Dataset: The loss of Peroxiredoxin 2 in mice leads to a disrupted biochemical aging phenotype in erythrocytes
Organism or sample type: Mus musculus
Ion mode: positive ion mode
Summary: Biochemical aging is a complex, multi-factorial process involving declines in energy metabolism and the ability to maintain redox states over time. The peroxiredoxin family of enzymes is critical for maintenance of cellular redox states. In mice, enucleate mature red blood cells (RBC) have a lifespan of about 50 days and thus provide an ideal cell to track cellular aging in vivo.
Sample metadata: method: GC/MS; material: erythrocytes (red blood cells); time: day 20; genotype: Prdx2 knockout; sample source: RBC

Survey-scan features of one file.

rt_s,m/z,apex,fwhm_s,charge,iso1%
388,337.9,6.7e4,2,-,-
388,340.2,2.2e5,2,-,-
388,208.1,1.9e5,3,-,-
388,281.2,1.6e5,1,1,19
388,266.9,1.5e5,2,-,-
388,205.0,8.7e4,1,-,-
388,70.9,7.5e4,2,-,-
388,310.8,7.0e4,2,-,-
388,323.2,6.6e4,1,-,-
389,173.9,1.2e5,2,-,-
390,173.4,1.1e5,1,-,-
390,248.4,7.8e4,1,-,-
391,192.1,1.1e5,2,-,-
391,188.2,8.2e4,1,-,-
391,86.2,7.1e4,6,-,-
391,280.8,1.1e5,3,-,-
392,209.4,9.0e4,1,-,-
392,72.2,2.7e5,2,-,-
392,76.1,1.0e5,2,-,-
392,267.2,2.7e5,1,1,20
392,76.6,2.1e5,2,-,-
392,140.2,1.3e5,1,-,-
392,283.2,1.3e5,2,-,-
392,104.1,9.2e4,1,-,-
392,55.1,8.9e4,2,-,-
392,82.1,8.6e4,2,-,-
392,253.2,8.5e4,2,-,-
392,190.8,7.4e4,2,-,-
392,212.3,7.1e4,2,-,-
392,266.5,6.9e4,1,-,-
392,54.2,6.7e4,2,-,-
392,95.2,6.6e4,2,-,-
392,143.1,6.6e4,2,-,-
392,119.1,6.6e4,3,-,-
392,125.1,2.8e5,1,-,-
392,213.1,2.8e5,1,1,24
392,97.1,2.4e5,1,-,-
392,56.1,2.3e5,2,-,-
392,69.1,2.0e5,2,-,-
392,177.1,1.4e5,1,1,5
392,96.1,1.1e5,2,-,-
392,132.9,1.1e5,3,-,-
392,98.2,1.1e5,1,-,-
392,193.2,8.7e4,2,-,-
392,206.3,8.0e4,3,-,-
392,198.3,7.8e4,1,-,-
392,120.1,7.3e4,3,-,-
392,70.0,6.4e4,2,-,-
393,146.3,1.1e5,2,-,-
394,66.1,7.2e4,4,-,-
395,299.2,9.3e4,3,-,-
395,117.2,7.4e4,1,-,-
395,206.3,1.2e5,2,-,-
395,282.1,6.4e4,2,-,-
395,191.2,1.2e5,2,-,-
395,189.2,7.6e4,2,-,-
395,205.9,6.5e4,4,-,-
395,133.2,7.7e4,3,-,-
396,71.5,6.6e4,2,-,-
396,145.7,6.9e4,3,-,-
397,206.7,2.3e5,3,-,-
397,146.4,1.1e5,3,-,-
399,265.2,7.1e4,1,-,-
399,281.2,2.1e5,2,-,-
399,466.2,2.0e5,1,1,21
399,282.2,1.0e5,1,-,-
399,209.1,1.3e5,1,-,-
399,96.1,6.8e4,1,-,-
399,133.2,6.7e4,1,-,-
402,267.1,7.7e4,1,-,-
402,192.1,8.3e4,3,-,-
403,76.0,6.7e4,7,-,-
403,95.9,6.7e4,1,-,-
404,86.2,8.9e4,1,-,-
405,188.0,7.5e4,2,-,-
405,224.2,6.7e4,2,-,-
405,410.2,3.0e5,2,1,44
405,299.0,2.6e5,1,-,-
405,191.1,2.3e5,3,-,-
405,225.2,2.3e5,1,-,-
405,221.2,2.1e5,1,-,-
405,229.0,1.9e5,1,-,-
405,151.1,1.9e5,1,-,-
405,283.2,1.5e5,1,-,-
405,193.2,1.3e5,3,-,-
405,322.2,1.1e5,2,-,-
405,189.2,1.0e5,1,-,-
405,265.1,9.8e4,3,-,-
405,133.1,9.4e4,5,-,-
405,148.9,7.2e4,6,-,-
405,190.3,7.1e4,2,-,-
405,148.0,1.8e5,1,-,-
405,410.3,1.6e5,2,-,-
405,211.1,1.5e5,2,-,-
405,59.1,1.2e5,2,-,-
405,249.1,1.1e5,1,1,21
405,248.1,9.4e4,2,-,-
405,131.2,8.7e4,3,-,-
405,168.3,8.5e4,1,-,-
405,306.3,8.1e4,1,-,-
